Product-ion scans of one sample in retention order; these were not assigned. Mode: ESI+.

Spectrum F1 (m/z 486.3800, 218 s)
> m/z = 147.101, rel = 100
> m/z = 173.116, rel = 85
> m/z = 469.298, rel = 65
> m/z = 103.075, rel = 63
> m/z = 129.090, rel = 54
> m/z = 191.127, rel = 37
> m/z = 133.086, rel = 28
> m/z = 470.300, rel = 20
> m/z = 177.112, rel = 18
> m/z = 267.155, rel = 14

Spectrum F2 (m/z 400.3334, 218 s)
> m/z = 147.101, rel = 100
> m/z = 103.075, rel = 85
> m/z = 175.135, rel = 83
> m/z = 383.263, rel = 82
> m/z = 131.107, rel = 80
> m/z = 151.109, rel = 60
> m/z = 341.217, rel = 57
> m/z = 384.268, rel = 56
> m/z = 185.114, rel = 54
> m/z = 177.109, rel = 52

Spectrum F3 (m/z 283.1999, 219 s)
> m/z = 107.049, rel = 100
> m/z = 189.126, rel = 18
> m/z = 108.051, rel = 12
> m/z = 183.101, rel = 11
> m/z = 190.129, rel = 8
> m/z = 147.081, rel = 8
> m/z = 175.110, rel = 8
> m/z = 133.064, rel = 6
> m/z = 121.062, rel = 6
> m/z = 129.068, rel = 5

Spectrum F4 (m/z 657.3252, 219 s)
> m/z = 181.049, rel = 100
> m/z = 343.102, rel = 49
> m/z = 182.052, rel = 17
> m/z = 199.062, rel = 11
> m/z = 321.150, rel = 10
> m/z = 297.145, rel = 10
> m/z = 339.158, rel = 9
> m/z = 133.066, rel = 8
> m/z = 315.158, rel = 8
> m/z = 153.052, rel = 7

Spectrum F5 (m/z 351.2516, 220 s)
> m/z = 349.197, rel = 100
> m/z = 349.163, rel = 38
> m/z = 213.109, rel = 24
> m/z = 107.084, rel = 21
> m/z = 317.212, rel = 20
> m/z = 275.163, rel = 18
> m/z = 333.195, rel = 16
> m/z = 195.099, rel = 16
> m/z = 264.125, rel = 15
> m/z = 158.058, rel = 13

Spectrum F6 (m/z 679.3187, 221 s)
> m/z = 365.136, rel = 100
> m/z = 366.138, rel = 32
> m/z = 337.107, rel = 31
> m/z = 365.194, rel = 17
> m/z = 338.106, rel = 9
> m/z = 337.197, rel = 9
> m/z = 458.012, rel = 9
> m/z = 159.112, rel = 8
> m/z = 544.556, rel = 8
> m/z = 412.496, rel = 8

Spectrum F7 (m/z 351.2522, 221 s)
> m/z = 349.200, rel = 100
> m/z = 263.094, rel = 50
> m/z = 291.197, rel = 40
> m/z = 181.119, rel = 39
> m/z = 135.081, rel = 28
> m/z = 269.156, rel = 28
> m/z = 105.038, rel = 27
> m/z = 165.096, rel = 27
> m/z = 196.101, rel = 25
> m/z = 198.794, rel = 25

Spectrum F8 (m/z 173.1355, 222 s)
> m/z = 155.107, rel = 100
> m/z = 137.096, rel = 46
> m/z = 109.101, rel = 43
> m/z = 119.084, rel = 22
> m/z = 95.086, rel = 22
> m/z = 156.110, rel = 20
> m/z = 113.059, rel = 17
> m/z = 96.088, rel = 11
> m/z = 101.059, rel = 10
> m/z = 93.075, rel = 9

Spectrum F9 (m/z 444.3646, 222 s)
> m/z = 175.132, rel = 100
> m/z = 131.105, rel = 68
> m/z = 147.101, rel = 68
> m/z = 427.293, rel = 63
> m/z = 233.077, rel = 56
> m/z = 442.209, rel = 48
> m/z = 133.084, rel = 45
> m/z = 132.115, rel = 44
> m/z = 442.154, rel = 41
> m/z = 125.058, rel = 39

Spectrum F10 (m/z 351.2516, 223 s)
> m/z = 349.198, rel = 100
> m/z = 349.159, rel = 34
> m/z = 195.097, rel = 19
> m/z = 212.092, rel = 11
> m/z = 245.137, rel = 9
> m/z = 264.109, rel = 9
> m/z = 268.111, rel = 9
> m/z = 135.084, rel = 9
> m/z = 246.141, rel = 9
> m/z = 281.184, rel = 9

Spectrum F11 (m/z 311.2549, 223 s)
> m/z = 211.171, rel = 100
> m/z = 209.116, rel = 51
> m/z = 155.107, rel = 37
> m/z = 193.156, rel = 35
> m/z = 293.210, rel = 29
> m/z = 275.197, rel = 25
> m/z = 127.111, rel = 25
> m/z = 125.093, rel = 24
> m/z = 207.137, rel = 19
> m/z = 99.042, rel = 18

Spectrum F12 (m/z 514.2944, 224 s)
> m/z = 497.213, rel = 100
> m/z = 498.217, rel = 36
> m/z = 281.112, rel = 33
> m/z = 217.107, rel = 30
> m/z = 219.074, rel = 23
> m/z = 261.131, rel = 22
> m/z = 323.170, rel = 20
> m/z = 155.070, rel = 16
> m/z = 391.152, rel = 14
> m/z = 111.042, rel = 13

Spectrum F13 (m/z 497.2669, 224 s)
> m/z = 217.106, rel = 100
> m/z = 281.114, rel = 65
> m/z = 219.076, rel = 57
> m/z = 323.166, rel = 44
> m/z = 282.113, rel = 26
> m/z = 175.052, rel = 26
> m/z = 155.069, rel = 24
> m/z = 391.146, rel = 23
> m/z = 435.180, rel = 22
> m/z = 218.107, rel = 21

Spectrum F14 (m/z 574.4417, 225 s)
> m/z = 147.100, rel = 100
> m/z = 365.136, rel = 80
> m/z = 103.075, rel = 65
> m/z = 366.136, rel = 48
> m/z = 557.350, rel = 48
> m/z = 133.083, rel = 39
> m/z = 337.105, rel = 37
> m/z = 558.362, rel = 29
> m/z = 173.115, rel = 26
> m/z = 117.094, rel = 24

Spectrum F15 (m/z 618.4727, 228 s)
> m/z = 103.076, rel = 100
> m/z = 147.106, rel = 98
> m/z = 351.211, rel = 91
> m/z = 175.109, rel = 82
> m/z = 129.091, rel = 67
> m/z = 602.380, rel = 56
> m/z = 353.809, rel = 55
> m/z = 482.167, rel = 53
> m/z = 515.303, rel = 53
> m/z = 565.001, rel = 53

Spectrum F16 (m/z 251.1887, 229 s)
> m/z = 233.150, rel = 100
> m/z = 249.145, rel = 82
> m/z = 231.136, rel = 36
> m/z = 227.050, rel = 32
> m/z = 185.008, rel = 31
> m/z = 177.125, rel = 30
> m/z = 203.114, rel = 30
> m/z = 160.993, rel = 29
> m/z = 188.077, rel = 28
> m/z = 231.172, rel = 28

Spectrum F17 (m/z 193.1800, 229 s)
> m/z = 105.033, rel = 100
> m/z = 135.115, rel = 31
> m/z = 123.043, rel = 24
> m/z = 133.100, rel = 11
> m/z = 136.124, rel = 11
> m/z = 177.091, rel = 10
> m/z = 175.146, rel = 10
> m/z = 191.143, rel = 9
> m/z = 161.063, rel = 8
> m/z = 109.099, rel = 7

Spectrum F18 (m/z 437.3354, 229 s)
> m/z = 435.236, rel = 100
> m/z = 435.273, rel = 49
> m/z = 251.159, rel = 38
> m/z = 356.180, rel = 29
> m/z = 389.235, rel = 29
> m/z = 403.221, rel = 29
> m/z = 339.165, rel = 28
> m/z = 341.102, rel = 28
> m/z = 191.179, rel = 25
> m/z = 137.066, rel = 24

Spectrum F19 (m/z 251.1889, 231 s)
> m/z = 249.145, rel = 100
> m/z = 233.149, rel = 26
> m/z = 162.059, rel = 20
> m/z = 234.152, rel = 20
> m/z = 128.064, rel = 20
> m/z = 223.017, rel = 20
> m/z = 105.033, rel = 19
> m/z = 249.108, rel = 19
> m/z = 163.116, rel = 18
> m/z = 184.082, rel = 18

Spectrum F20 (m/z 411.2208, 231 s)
> m/z = 217.083, rel = 100
> m/z = 218.086, rel = 13
> m/z = 223.079, rel = 8
> m/z = 305.056, rel = 5
> m/z = 311.121, rel = 4
> m/z = 351.140, rel = 4
> m/z = 105.032, rel = 3
> m/z = 224.080, rel = 3

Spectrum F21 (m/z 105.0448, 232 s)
> m/z = 91.056, rel = 100
> m/z = 103.055, rel = 87

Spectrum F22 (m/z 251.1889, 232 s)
> m/z = 249.146, rel = 100
> m/z = 109.074, rel = 67
> m/z = 153.051, rel = 58
> m/z = 163.106, rel = 58
> m/z = 99.046, rel = 53
> m/z = 190.053, rel = 53
> m/z = 195.083, rel = 53
> m/z = 106.033, rel = 51
> m/z = 210.107, rel = 51
> m/z = 191.111, rel = 49

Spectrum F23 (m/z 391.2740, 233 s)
> m/z = 373.220, rel = 100
> m/z = 231.122, rel = 22
> m/z = 355.212, rel = 17
> m/z = 245.139, rel = 16
> m/z = 374.222, rel = 16
> m/z = 217.142, rel = 14
> m/z = 227.128, rel = 11
> m/z = 129.092, rel = 9
> m/z = 270.140, rel = 6
> m/z = 356.212, rel = 6

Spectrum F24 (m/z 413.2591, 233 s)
> m/z = 411.162, rel = 100
> m/z = 225.109, rel = 62
> m/z = 351.145, rel = 59
> m/z = 361.238, rel = 56
> m/z = 217.076, rel = 53
> m/z = 309.141, rel = 44
> m/z = 297.154, rel = 43
> m/z = 217.192, rel = 41
> m/z = 296.102, rel = 41
> m/z = 153.091, rel = 40

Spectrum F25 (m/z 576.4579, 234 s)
> m/z = 337.104, rel = 100
> m/z = 261.108, rel = 25
> m/z = 338.107, rel = 22
> m/z = 365.137, rel = 19
> m/z = 358.088, rel = 9
> m/z = 559.357, rel = 9
> m/z = 335.184, rel = 8
> m/z = 209.154, rel = 6
> m/z = 262.115, rel = 6
> m/z = 366.141, rel = 6

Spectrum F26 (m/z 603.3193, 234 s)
> m/z = 365.135, rel = 100
> m/z = 366.139, rel = 31
> m/z = 261.109, rel = 26
> m/z = 367.169, rel = 8
> m/z = 119.085, rel = 7
> m/z = 436.137, rel = 6
> m/z = 209.117, rel = 5
> m/z = 369.229, rel = 5
> m/z = 387.138, rel = 5
> m/z = 107.048, rel = 5

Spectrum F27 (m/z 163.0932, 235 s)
> m/z = 105.033, rel = 100
> m/z = 145.011, rel = 6
> m/z = 131.040, rel = 5
> m/z = 139.982, rel = 5
> m/z = 128.046, rel = 5
> m/z = 110.972, rel = 5
> m/z = 117.070, rel = 5
> m/z = 121.091, rel = 5
> m/z = 107.083, rel = 4
> m/z = 118.077, rel = 4

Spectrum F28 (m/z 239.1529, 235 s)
> m/z = 163.074, rel = 100
> m/z = 105.033, rel = 45
> m/z = 164.077, rel = 21
> m/z = 106.037, rel = 11
> m/z = 193.155, rel = 8
> m/z = 165.079, rel = 7
> m/z = 195.099, rel = 5
> m/z = 76.976, rel = 5
> m/z = 163.040, rel = 5
> m/z = 201.068, rel = 5

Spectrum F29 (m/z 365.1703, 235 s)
> m/z = 363.176, rel = 100
> m/z = 363.213, rel = 75
> m/z = 243.094, rel = 59
> m/z = 167.071, rel = 58
> m/z = 305.840, rel = 44
> m/z = 340.126, rel = 41
> m/z = 160.124, rel = 39
> m/z = 247.080, rel = 38
> m/z = 258.114, rel = 37
> m/z = 305.138, rel = 35

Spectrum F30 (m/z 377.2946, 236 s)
> m/z = 359.242, rel = 100
> m/z = 217.142, rel = 48
> m/z = 143.104, rel = 17
> m/z = 125.094, rel = 15
> m/z = 360.246, rel = 12
> m/z = 218.147, rel = 11
> m/z = 341.239, rel = 7
> m/z = 267.194, rel = 7
> m/z = 286.204, rel = 6
> m/z = 375.249, rel = 6

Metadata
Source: Homo sapiens
Acquired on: maXis
Material: skin swab
Data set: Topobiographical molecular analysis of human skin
